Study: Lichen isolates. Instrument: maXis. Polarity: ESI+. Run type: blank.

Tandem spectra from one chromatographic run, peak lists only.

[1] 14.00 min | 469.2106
133.0108:22 151.0161:21 173.0775:32 219.1542:17 235.1001:21 319.2246:17 379.3141:26 415.2514:23 424.3755:17 441.7230:16 448.4133:25 449.3393:22 449.3889:18 450.3761:27 450.4369:18 451.3555:23 452.3754:21 453.3438:18 455.3261:17 466.3935:35 466.4291:62 467.3958:100

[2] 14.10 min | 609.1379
180.0246:23 235.1806:22 255.1572:23 286.0884:24 291.2282:25 293.1742:29 295.1985:23 295.2259:22 304.1355:30 305.2301:27 313.1574:35 314.1611:29 319.2188:41 321.2390:100 337.2342:64 374.1934:23 585.3775:23 589.4693:34 606.4747:31 607.3935:28 607.4261:35 607.4802:42

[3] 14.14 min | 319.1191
56.9420:22 80.9963:22 147.1083:23 148.0610:21 151.0645:20 160.9119:20 167.1568:21 170.0487:21 173.0648:23 216.9940:20 225.0030:26 228.2118:22 231.1709:21 232.9870:21 257.3110:26 261.1082:22 275.1798:23 295.1406:20 303.2310:33 308.1334:27 317.1669:27 317.2084:100

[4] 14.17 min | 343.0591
104.9991:58 114.0432:58 122.1044:60 125.0225:65 135.1055:64 150.0705:66 169.0199:60 178.1098:67 193.0986:63 199.1243:67 203.1778:69 230.1975:58 232.2009:59 249.2657:100 264.2468:60 277.7212:66 311.7143:59 318.8990:67 320.0587:60 330.8732:63 331.1991:59 334.7729:63

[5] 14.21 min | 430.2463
133.0705:7 156.0786:6 165.0586:7 178.1231:6 188.9340:7 278.7470:7 283.2175:7 298.1949:6 301.1684:7 311.2932:100 312.2977:17 317.2803:9 320.2973:7 323.1926:7 356.1407:9 363.3280:7 369.3238:11 402.7824:7 421.7624:6 427.3197:8 428.3654:10 428.4344:14

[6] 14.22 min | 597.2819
157.0997:11 169.0226:10 229.0755:10 295.1782:11 309.2104:10 310.2437:10 315.1909:13 319.2245:100 320.2237:14 325.2015:11 329.2413:11 372.1904:13 435.3172:10 468.3010:12 541.4228:13 542.4123:12 543.4185:15 594.3895:14 594.4335:12 594.5156:12 595.4293:11 595.4919:27

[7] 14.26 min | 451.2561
123.0968:18 125.1049:27 197.1071:21 293.2964:53 308.2819:27 362.3311:23 364.3427:22 377.3382:27 383.3026:26 393.3284:31 397.3240:63 398.3243:18 420.3978:29 432.4983:18 433.3936:100 434.3993:45 435.3737:38 436.3762:19 437.4272:36 449.2894:18 449.3875:22 449.4524:23

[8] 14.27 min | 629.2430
151.1257:13 173.0177:11 247.0180:9 285.2679:10 292.2994:11 305.2462:11 317.2113:13 319.2220:100 321.2365:15 332.2832:10 333.2072:29 335.2197:20 337.2365:28 461.4312:13 465.8109:10 470.3494:11 489.2251:11 521.0752:10 571.4567:11 585.8646:10 615.4760:12 627.4640:14

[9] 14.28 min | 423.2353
95.0361:38 107.0938:55 107.8655:46 121.0774:37 149.0192:61 177.1391:37 187.0829:41 207.1920:38 221.0855:44 262.2545:37 266.9391:39 279.2426:40 317.1742:40 367.3130:41 369.2973:39 383.3078:99 384.3103:61 407.3362:86 408.3445:41 420.3651:84 421.2582:46 421.3580:100

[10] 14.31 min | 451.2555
140.9675:19 143.0301:27 145.0445:28 226.1510:19 293.2916:35 308.2729:26 321.3181:39 364.3325:20 381.3385:21 389.2141:19 393.3300:21 395.2656:19 395.3139:35 396.2961:23 397.3239:49 433.3959:100 434.3968:63 435.3806:67 436.3786:32 437.4332:31 449.2384:32 449.3777:33

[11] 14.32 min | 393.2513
107.0618:23 148.0731:22 192.9770:21 197.1382:21 220.0598:23 253.2219:25 277.2141:20 304.1532:21 313.9921:26 331.1595:22 335.1628:24 335.3195:21 336.9542:21 373.3583:48 374.3576:28 375.3640:36 381.7817:20 385.2780:22 390.8256:20 391.0735:23 391.3216:35 391.3701:100

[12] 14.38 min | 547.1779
109.1051:29 277.2101:31 291.1933:39 305.2437:33 306.2517:33 317.2951:100 345.3018:27 388.2576:29 417.3286:57 418.3339:36 457.3985:82 458.3988:47 475.4069:94 476.4057:100 477.4091:57 527.4406:43 529.3555:32 531.4749:37 532.4522:30 545.3594:42 545.3973:39 545.4606:63

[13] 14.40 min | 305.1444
66.0991:23 95.0863:27 116.8852:27 122.8995:26 133.9834:23 147.0792:26 149.0918:23 167.1798:25 179.1204:25 226.1925:25 254.9727:25 259.2337:32 270.7109:29 277.9664:30 278.2386:30 283.9780:26 288.2569:29 289.1700:24 291.0073:28 297.7583:26 303.1941:30 303.2289:100

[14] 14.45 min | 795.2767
139.0740:8 225.1495:8 319.2236:23 320.2215:12 321.2423:14 337.2430:9 423.3755:16 425.3796:11 461.4243:11 462.4319:12 477.4359:8 479.4387:100 480.4435:43 481.4376:37 482.4455:13 499.4175:9 501.4226:12 502.4138:8 513.3549:10 515.3394:8 703.9136:9 793.6136:9

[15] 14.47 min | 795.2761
202.0134:5 207.0973:5 239.0779:8 278.0828:5 319.2223:17 320.2285:6 321.2403:6 349.7953:5 421.3553:7 423.3812:7 424.3796:6 461.4227:7 473.2845:7 479.4378:100 480.4406:27 481.4412:16 482.4425:6 500.3767:7 501.4184:9 515.4190:9 539.0364:6 690.1933:5

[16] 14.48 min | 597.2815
108.9797:10 124.9693:14 195.0505:15 196.1389:10 282.1300:10 297.2574:10 305.2421:14 315.2004:14 319.2240:100 321.2255:18 368.2689:10 377.8406:11 469.1283:11 491.3966:16 541.4212:30 542.4221:11 579.4700:11 594.4424:10 594.4972:13 595.3918:18 595.4589:22 595.5027:27

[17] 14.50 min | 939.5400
183.0685:3 301.1787:3 317.2095:3 371.1536:5 383.3100:4 437.3852:3 441.3843:3 459.4099:6 461.4287:100 462.3572:4 462.4289:48 463.4272:17 464.4264:4 467.4401:3 477.1764:3 479.4506:8 480.4449:5 481.4576:5 497.5049:3 501.4437:5

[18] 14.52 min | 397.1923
143.1190:9 155.0956:10 159.1220:10 177.1073:9 177.1709:9 186.0156:10 231.9797:10 247.2339:9 258.7755:9 281.2729:9 311.2975:12 331.2083:9 369.1947:14 373.3491:11 379.3133:9 380.2889:12 386.7953:9 388.3901:9 388.8256:9 394.3829:20 395.2715:13 395.3452:100

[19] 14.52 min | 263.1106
55.9030:5 114.1028:5 121.0687:6 129.0288:8 135.1172:5 145.1069:7 147.1133:5 148.0756:5 163.1491:5 180.9259:7 190.0520:5 194.9007:5 223.8761:5 225.0361:5 231.1317:6 243.0334:5 245.2320:6 245.7621:7 247.2354:11 261.0248:6 261.1315:100 261.1908:5

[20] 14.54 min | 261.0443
48.0539:76 92.0906:81 107.0835:65 111.0911:94 111.8939:100 121.0095:78 123.1159:73 131.0805:75 148.1142:73 165.1532:68 171.8286:63 173.9614:86 175.0710:73 178.8437:65 195.0839:89 203.0643:63 217.1172:84 229.0033:86 239.1026:81 241.2462:83 259.1084:63 261.0406:68

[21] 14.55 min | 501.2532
134.8858:27 148.0610:26 154.0834:26 165.1660:27 181.1642:30 250.1023:30 251.1610:29 298.6970:26 323.3394:31 422.3564:27 433.3647:29 459.3640:42 462.4249:35 464.4414:27 480.4206:54 481.4197:36 483.4338:49 484.8940:31 498.4235:100 499.3589:35 499.4048:78 499.4572:72

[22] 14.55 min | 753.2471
302.0775:12 319.2254:24 333.2343:15 342.1987:11 358.7974:11 359.2198:13 383.3072:55 384.3147:12 421.3585:19 435.2108:19 435.3753:11 437.3943:100 438.3932:52 439.3676:70 440.3729:27 441.3671:17 455.2738:13 455.4404:42 456.4435:25 457.4432:12 501.4216:12 751.5084:12

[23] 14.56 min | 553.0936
124.9726:43 140.9712:28 149.0190:22 156.9614:24 174.9699:32 217.0877:17 261.0992:18 305.1311:20 321.3279:20 395.2599:28 411.2541:23 433.3177:19 451.3246:100 461.4242:19 493.4000:33 499.3295:20 501.3444:39 533.4739:30 550.3633:28 550.4826:32 551.3529:26 551.4810:58

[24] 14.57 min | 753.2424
252.0637:7 305.2452:8 319.2279:21 321.1440:9 321.2401:11 350.1674:9 355.2509:8 382.3336:8 383.3080:27 384.3035:10 436.4030:8 437.3886:100 438.3887:74 439.3689:49 440.3744:21 441.3672:8 453.4153:10 455.4389:31 456.4456:10 457.4437:10 524.5058:8 630.2023:8

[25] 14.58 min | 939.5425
182.8637:3 233.1236:3 239.1455:3 420.3940:3 461.4268:100 461.7532:3 462.4313:36 463.4261:13 464.4266:3 479.4341:8 480.4364:5 481.4213:4 501.4213:4

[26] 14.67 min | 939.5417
460.4230:3 461.4271:100 462.4306:43 463.4277:18 464.4243:5 479.4391:10 480.4362:4

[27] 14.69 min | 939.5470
459.4114:4 461.4285:100 462.4296:31 463.4298:10 479.4343:10

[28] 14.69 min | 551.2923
225.1473:20 277.1807:19 297.1666:22 299.2165:24 308.2625:20 457.4015:28 458.3914:22 459.4067:18 461.4243:19 475.3995:41 493.4023:23 494.4072:28 531.4682:21 534.4687:18 535.4733:24 536.4734:20 547.4524:18 548.3579:34 548.4594:23 548.4744:46 549.3567:100 549.4767:43

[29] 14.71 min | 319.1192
129.1734:21 139.9225:23 158.0191:23 172.8842:19 177.1337:21 195.1840:23 208.1297:22 208.8510:23 232.2069:22 233.1541:19 233.8354:24 235.1703:20 263.2007:19 281.1046:21 293.0313:21 294.2659:21 296.2186:22 301.2155:19 302.9048:20 311.7494:29 314.7259:19 317.2034:100

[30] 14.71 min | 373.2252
112.0666:64 133.0632:59 171.9564:61 173.9273:58 175.1499:58 183.0200:78 245.2069:58 246.9177:67 268.2119:64 305.1605:62 305.2483:79 306.2457:78 317.2947:75 325.3215:59 355.1011:72 356.2947:55 359.2424:60 366.3122:58 371.1489:61 371.1761:100 371.3426:79 371.7183:62
